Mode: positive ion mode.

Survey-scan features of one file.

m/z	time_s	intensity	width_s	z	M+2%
140.960	7	2.1e1	9	-	-
114.965	19	3.3e1	14	-	-
281.060	19	2.0e1	18	-	-
185.994	20	2.0e1	7	-	-
138.980	22	2.1e1	11	-	-
117.967	24	3.2e1	9	-	-
297.093	24	3.0e1	11	-	-
137.969	24	2.1e1	29	-	-
139.991	30	5.0e1	23	-	-
114.960	32	3.0e1	22	-	-
117.966	32	2.0e1	8	-	-
154.973	36	3.5e1	29	-	-
114.963	39	3.0e1	6	-	-
129.142	43	4.3e1	6	-	-
214.918	44	1.1e3	4	-	-
458.865	44	9.8e2	6	1	23
198.943	44	6.9e2	5	1	-
110.009	44	5.7e2	6	-	-
125.988	44	4.8e2	6	-	-
442.890	44	3.2e2	4	-	-
572.849	44	2.9e2	4	-	-
146.168	44	2.6e2	7	-	-
111.015	44	1.7e2	5	-	-
112.011	44	1.5e2	5	-	-
574.847	44	1.3e2	4	-	-
182.967	44	1.3e2	5	-	-
556.872	44	1.2e2	5	-	-
443.887	44	1.1e2	4	-	-
702.811	44	1.1e2	5	-	-
606.821	44	8.9e1	4	-	-
223.994	44	8.6e1	5	-	-
130.972	44	7.2e1	5	-	-
704.803	44	6.7e1	4	-	-
216.923	44	5.9e1	4	-	-
539.818	44	3.9e1	4	-	-
533.839	44	3.2e1	4	-	-
623.824	44	2.7e1	4	-	-
474.843	45	9.5e2	4	1	-
344.883	45	6.6e2	6	-	-
588.826	45	5.1e2	4	-	-
604.806	45	3.2e2	4	-	-
328.904	45	2.9e2	6	1	-
590.829	45	1.6e2	4	-	-
718.787	45	1.6e2	4	1	-
596.814	45	1.0e2	4	2	-
466.852	45	6.0e1	4	-	-
607.813	45	4.7e1	5	-	-
841.754	45	3.7e1	4	-	-
104.108	51	4.0e2	4	1	-
120.069	51	6.6e1	4	-	-
148.063	52	2.3e2	3	-	-
297.092	54	2.6e1	7	-	-
471.105	55	6.3e1	5	-	-
297.097	55	2.5e1	9	-	-
513.981	56	8.2e2	6	1	30
263.020	56	7.1e2	6	-	-
381.088	56	4.0e2	4	-	-
247.047	56	1.9e2	5	-	-
477.022	56	1.8e2	3	-	-
498.007	56	1.4e2	3	-	-
462.014	56	1.2e2	3	-	-
265.023	56	8.3e1	7	-	-
493.993	56	6.3e1	4	-	-
365.111	56	5.3e1	8	-	-
264.028	57	6.3e1	7	-	-
245.010	57	2.4e1	12	-	-
249.044	57	2.4e1	8	-	-
277.038	60	9.4e1	14	-	-
172.982	60	3.8e1	9	-	-
230.998	61	5.5e1	10	-	-
201.983	61	2.8e1	12	-	-
236.963	64	2.7e1	10	-	-
172.978	66	2.5e1	9	-	-
236.958	68	3.3e1	7	-	-
256.092	72	2.7e1	10	-	-
201.979	73	4.2e1	8	-	-
326.999	73	2.4e1	5	-	-
139.991	73	2.3e1	5	-	-
124.044	73	2.1e1	7	-	-
128.956	73	2.0e1	12	-	-
160.954	74	3.4e1	17	-	-
118.089	77	7.9e1	5	-	-
297.090	77	2.8e1	9	-	-
130.087	78	2.8e2	4	-	-
277.039	78	1.2e2	8	-	-
261.067	79	3.9e1	7	-	-
130.052	81	2.2e1	6	-	-
281.060	81	2.1e1	4	-	-
150.063	85	5.2e1	6	-	-
133.036	85	2.4e1	5	-	-
157.980	86	1.4e2	5	-	-
159.974	86	7.6e1	6	-	-
173.966	86	3.7e1	6	-	-
155.978	86	2.6e1	6	-	-
308.987	87	2.4e1	8	-	-
182.966	87	2.0e1	5	-	-
308.098	88	2.1e2	8	-	-
141.963	88	3.2e1	19	-	-
147.081	88	2.6e1	12	-	-
142.992	89	2.9e1	14	-	-
289.988	90	2.9e1	11	-	-
115.970	92	3.5e1	8	-	-
158.966	92	2.9e1	12	-	-
700.048	94	2.9e1	5	-	-
293.001	94	2.4e1	10	-	-
476.021	95	1.4e2	8	-	-
460.039	95	4.7e1	9	-	-
145.054	95	2.6e1	10	-	-
532.991	95	2.5e1	8	-	-
141.961	95	2.5e1	5	-	-
396.067	96	6.6e1	7	-	-
251.971	96	4.4e1	7	-	-
477.016	96	3.0e1	8	-	-
114.043	96	2.0e1	9	-	-
493.987	97	4.3e2	10	1	50
358.107	97	3.2e2	7	1	12
196.051	97	3.2e2	8	1	12
411.022	97	1.0e2	10	-	-
931.050	97	8.9e1	6	-	-
178.041	97	7.6e1	11	-	-
969.003	97	7.3e1	6	-	-
146.067	97	6.4e1	10	-	-
971.008	97	6.3e1	6	-	-
414.025	97	5.8e1	5	-	-
497.978	97	5.6e1	9	-	-
491.985	97	5.0e1	11	-	-
467.983	97	3.9e1	8	-	-
416.023	97	3.2e1	8	-	-
935.052	97	2.4e1	7	-	-
465.975	97	2.1e1	5	-	-
953.043	97	2.0e1	9	-	-
497.988	98	7.8e1	11	-	-
253.970	99	2.5e1	8	-	-
130.052	100	1.0e2	11	-	-
301.993	100	2.9e1	7	-	-
254.996	101	1.7e2	7	-	-
277.041	101	3.2e1	9	-	-
224.979	101	2.4e1	5	-	-
213.971	102	1.8e2	7	-	-
256.983	102	1.3e2	8	-	-
215.963	102	9.2e1	6	-	-
326.975	102	4.9e1	8	-	-
186.987	102	4.0e1	7	-	-
228.973	102	3.4e1	7	-	-
281.058	103	2.1e1	30	-	-
143.963	106	2.1e2	133	-	-
145.959	107	9.0e1	71	-	-
101.968	107	6.6e1	131	-	-
139.993	107	3.6e1	43	-	-
124.042	107	3.4e1	3	-	-
184.991	108	8.6e1	131	-	-
140.999	108	7.7e1	54	-	-
114.967	110	2.2e1	15	-	-
484.125	111	7.6e1	5	-	-
307.085	112	4.5e2	6	2	-
613.172	112	1.4e2	6	1	-
308.091	112	1.1e2	8	-	-
101.025	112	5.2e1	4	-	-
171.994	112	5.1e1	4	-	-
165.059	112	2.9e1	4	-	-
132.105	116	2.0e2	4	-	-
121.068	117	1.6e2	4	-	-
138.096	117	5.4e1	3	-	-
186.960	117	2.7e1	9	-	-
210.067	118	9.4e1	5	-	-
428.045	118	3.8e1	4	-	-
508.000	119	2.5e2	5	1	45
192.055	119	1.0e2	4	-	-
160.086	119	6.7e1	7	-	-
425.032	119	5.7e1	5	-	-
132.104	121	2.1e2	4	-	-
114.962	130	2.3e1	17	-	-
137.968	130	2.1e1	26	-	-
117.963	131	5.2e1	26	-	-
138.983	132	2.8e1	5	-	-
154.971	134	3.5e1	41	-	-
142.997	134	2.4e1	9	-	-
140.956	136	2.7e1	29	-	-
186.974	137	6.9e1	11	-	-
100.015	138	2.8e1	23	-	-
133.979	138	2.6e1	46	-	-
147.954	138	2.1e1	13	-	-
247.996	141	1.3e2	6	-	-
249.988	141	6.5e1	5	-	-
131.015	141	5.4e1	4	-	-
129.042	142	7.9e1	5	-	-
146.066	143	1.9e2	7	-	-
113.965	145	2.7e1	31	-	-
142.997	147	2.5e1	16	-	-
142.991	149	2.7e1	12	-	-
297.090	149	2.1e1	28	-	-
240.054	152	2.7e2	3	-	-
120.084	152	1.9e2	4	-	-
141.964	153	4.9e1	54	-	-
154.972	154	4.0e1	58	-	-
534.987	154	2.1e1	3	-	-
101.509	154	2.0e1	20	-	-
163.988	155	3.5e1	5	-	-
154.974	155	2.7e1	8	-	-
182.967	158	2.5e1	51	-	-
140.956	165	4.0e1	21	-	-
142.995	165	2.3e1	11	-	-
114.966	169	2.1e1	7	-	-
125.970	173	2.5e1	14	-	-
186.974	174	5.6e1	11	-	-
141.963	174	4.2e1	43	-	-
108.965	174	2.1e1	23	-	-
145.958	178	7.2e1	59	-	-
297.090	178	2.5e1	14	-	-
125.967	179	2.7e1	17	-	-
184.989	180	6.3e1	10	-	-
485.131	183	4.5e2	4	1	-
178.043	183	2.9e1	3	-	-
138.983	184	4.8e1	55	-	-
113.967	185	2.8e1	39	-	-
477.993	186	1.8e2	5	-	-
142.994	189	2.1e1	15	-	-
186.973	190	6.6e1	8	-	-
113.968	190	2.5e1	11	-	-
182.968	192	2.0e1	6	-	-
140.996	193	5.6e1	37	-	-
137.969	193	3.0e1	70	-	-
182.965	195	2.1e1	13	-	-
467.087	201	1.3e2	4	-	-
252.113	202	1.0e3	4	-	-
550.053	202	7.5e2	4	-	-
202.130	202	4.6e2	4	-	-
552.048	202	3.9e2	4	-	-
234.105	202	2.9e2	4	-	-
310.035	202	8.9e1	4	-	-
505.002	203	4.1e2	4	1	-
130.069	203	3.4e2	4	-	-
207.064	203	3.2e2	3	-	-
508.002	204	4.1e1	7	-	-
113.966	207	3.1e1	7	-	-
141.966	208	3.8e1	8	-	-
139.992	212	4.0e1	23	-	-
182.971	213	2.0e1	23	-	-
138.983	214	5.1e1	32	-	-
130.971	214	2.4e1	9	-	-
145.959	218	6.8e1	47	-	-
113.969	219	3.5e1	27	-	-
108.965	219	2.3e1	16	-	-
140.960	220	4.2e1	13	-	-
596.181	222	9.3e1	5	-	-
741.244	223	1.8e3	3	1	-
1345.377	226	2.6e1	6	-	-
1343.388	228	1.4e2	6	-	-
207.070	229	4.3e2	3	-	-
154.972	231	3.4e1	13	-	-
186.988	232	2.4e1	8	-	-
142.992	233	3.2e1	7	-	-
125.968	233	2.6e1	22	-	-
160.079	235	4.3e2	3	-	-
399.133	235	3.4e2	4	-	-
535.011	235	3.1e2	3	1	-
237.077	235	2.2e2	5	-	-
355.133	236	2.2e1	7	-	-
207.070	237	1.6e2	4	-	-
1257.387	238	4.5e1	5	-	-
741.255	238	2.0e1	4	-	-
133.977	239	3.5e1	12	-	-
182.970	242	2.0e1	8	-	-
184.989	243	5.3e1	24	-	-
133.979	243	3.7e1	75	-	-
141.962	245	4.0e1	9	-	-
139.994	246	3.5e1	17	-	-
178.995	246	2.4e1	11	-	-
339.118	247	3.2e1	9	-	-
114.967	247	2.0e1	11	-	-
1343.394	248	5.8e2	4	1	25
698.645	248	3.3e1	3	-	-
172.101	249	2.7e2	4	-	-
218.108	249	1.3e2	4	-	-
113.967	249	3.1e1	32	-	-
104.038	249	3.0e1	4	-	-
193.054	250	7.1e1	3	-	-
145.958	251	6.3e1	40	-	-
182.967	252	2.3e1	20	-	-
236.190	254	3.7e2	4	-	-
160.078	254	3.1e1	6	-	-
595.181	255	1.0e3	4	1	10
125.970	258	2.7e1	15	-	-
741.244	261	2.2e1	7	-	-
184.991	266	5.7e1	35	-	-
141.963	267	3.8e1	15	-	-
142.997	267	2.4e1	26	-	-
160.080	270	3.6e2	4	1	-
535.013	270	2.4e2	3	1	-
1181.326	271	3.3e1	6	-	-
111.021	272	4.6e1	7	-	-
101.510	273	3.6e1	84	-	-
579.185	275	2.4e3	4	1	-
433.124	275	7.6e2	4	1	-
530.073	275	1.9e2	4	1	-
683.115	275	3.5e1	3	-	-
635.105	275	2.8e1	8	-	-
458.124	280	2.1e1	4	-	-
138.982	283	5.6e1	58	-	-
133.980	283	3.8e1	21	-	-
130.069	284	5.1e1	4	-	-
101.012	284	3.4e1	88	-	-
125.968	284	3.1e1	19	-	-
355.128	287	8.4e1	7	-	-
140.956	287	4.5e1	14	-	-
141.963	288	3.7e1	16	-	-
323.086	292	1.4e2	10	-	-
679.167	292	8.0e1	6	-	-
681.185	292	6.7e1	5	-	-
398.031	292	4.7e1	6	-	-
477.049	292	4.4e1	6	-	-
1077.196	293	1.0e3	3	1	52
737.106	293	9.8e2	4	1	-
647.142	293	4.4e2	6	-	-
340.086	293	4.2e2	4	-	-
394.052	293	3.2e2	4	-	-
1417.289	293	3.0e2	3	-	-
1075.195	293	2.5e2	3	-	-
353.026	293	2.4e2	4	-	-
231.982	293	2.2e2	10	-	-
438.044	293	1.9e2	4	-	-
175.044	293	1.6e2	4	-	-
396.047	293	1.3e2	5	-	-
225.082	293	1.2e2	5	-	-
1074.194	293	9.6e1	6	-	-
440.039	293	9.0e1	5	-	-
233.979	293	8.1e1	7	-	-
373.086	293	6.0e1	6	-	-
789.126	293	3.4e1	6	-	-
187.987	293	3.2e1	11	-	-
415.027	293	2.7e1	8	-	-
486.992	293	2.7e1	9	-	-
658.930	293	2.4e1	10	-	-
169.980	294	2.7e1	8	-	-
737.107	297	1.2e3	3	-	-
397.015	297	6.4e2	5	-	-
739.103	297	5.5e2	8	1	25
358.122	297	4.6e2	5	-	-
531.041	297	2.6e2	5	-	-
341.094	297	2.2e2	4	-	-
339.080	297	1.4e2	5	-	-
734.101	297	1.4e2	5	-	-
437.031	297	3.7e1	9	-	-
466.980	297	3.3e1	6	-	-
101.011	297	2.7e1	13	-	-
182.195	297	2.0e1	4	-	-
399.015	298	2.7e2	6	1	-
435.037	298	1.4e2	7	-	-
730.108	298	1.1e2	6	-	-
178.040	299	3.8e2	3	-	-
114.040	299	2.4e2	3	-	-
574.048	299	7.6e1	3	-	-
119.055	299	3.5e1	4	-	-
130.972	299	2.1e1	11	-	-
135.975	302	2.4e1	29	-	-
111.021	303	4.7e1	4	-	-
182.967	303	2.1e1	9	-	-
139.993	305	3.5e1	21	-	-
140.997	306	5.5e1	19	-	-
474.051	307	3.4e1	4	-	-
182.972	307	2.3e1	15	-	-
142.995	309	2.1e1	10	-	-
138.983	312	6.3e1	45	-	-
128.956	315	2.3e1	20	-	-
141.965	316	4.9e1	12	-	-
184.992	322	5.8e1	21	-	-
179.000	322	2.2e1	8	-	-
575.189	324	1.1e2	3	-	-
154.973	325	3.9e1	115	-	-
112.018	325	3.2e1	4	-	-
141.962	326	4.7e1	52	-	-
100.963	326	2.1e1	30	-	-
140.958	329	5.1e1	22	-	-
111.022	330	4.5e1	5	-	-
112.019	330	2.1e1	4	-	-
141.002	332	4.1e1	8	-	-
142.994	332	2.3e1	6	-	-
128.957	332	2.2e1	102	-	-
141.996	332	2.1e1	11	-	-
145.959	333	6.8e1	115	-	-
113.967	333	4.2e1	73	-	-
111.022	337	7.1e1	4	-	-
140.996	337	5.7e1	15	-	-
112.018	337	2.0e1	4	-	-
202.131	341	3.4e2	4	-	-
130.970	341	2.1e1	22	-	-
182.968	344	2.5e1	39	-	-
108.966	344	2.0e1	38	-	-
178.998	346	2.1e1	6	-	-
137.966	349	4.2e1	8	-	-
125.969	349	3.4e1	30	-	-
133.979	350	4.8e1	62	-	-
111.021	351	6.0e1	4	-	-
138.982	352	6.1e1	10	-	-
135.973	354	2.4e1	37	-	-
137.969	356	5.0e1	101	-	-
114.969	357	2.1e1	12	-	-
325.114	361	5.0e1	5	-	-
182.965	362	2.1e1	10	-	-
140.957	368	6.0e1	18	-	-
